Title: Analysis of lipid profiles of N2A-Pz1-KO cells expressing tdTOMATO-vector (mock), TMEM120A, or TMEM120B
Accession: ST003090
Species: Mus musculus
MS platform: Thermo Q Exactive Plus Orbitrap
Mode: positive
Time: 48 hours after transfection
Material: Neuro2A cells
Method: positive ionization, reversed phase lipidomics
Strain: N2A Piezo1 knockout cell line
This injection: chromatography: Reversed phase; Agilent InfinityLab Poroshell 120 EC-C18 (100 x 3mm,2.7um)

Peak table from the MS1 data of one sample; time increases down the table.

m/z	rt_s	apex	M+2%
252.2277	1048	4.4e5	-
1268.2055	1048	2.9e5	-
1962.8581	1048	2.4e5	63
1468.4326	1048	1.8e5	-
642.6175	1048	1.9e6	-
932.8986	1048	1.6e6	25
239.2245	1048	7.0e5	45
369.3342	1048	5.9e5	-
566.9120	1048	4.7e5	-
366.2635	1048	4.2e5	-
687.6767	1048	2.5e5	-
493.4077	1048	2.4e5	-
644.6243	1048	2.3e5	-
1525.4187	1048	1.8e5	-
918.7956	1048	1.8e5	-
243.2102	1049	1.3e6	-
1338.2759	1049	8.9e5	-
938.8523	1049	8.1e5	-
869.7822	1049	4.4e5	-
313.2884	1049	4.2e5	-
219.2104	1049	4.1e5	-
245.0949	1049	3.9e5	-
369.3314	1049	3.9e5	-
217.1947	1049	3.6e5	-
233.2260	1049	3.5e5	-
247.2416	1049	3.4e5	-
429.4085	1049	3.0e5	-
369.3736	1049	2.8e5	-
534.4512	1049	2.5e5	-
372.3695	1049	2.5e5	-
1283.2341	1049	2.5e5	-
401.3771	1049	2.4e5	-
516.4265	1049	2.2e5	-
369.5762	1049	2.1e5	-
387.3806	1049	1.9e5	-
675.7156	1049	1.7e5	-
1026.9943	1050	1.2e6	28
257.2259	1050	7.0e5	-
203.1792	1050	5.7e5	-
370.3419	1050	5.6e5	-
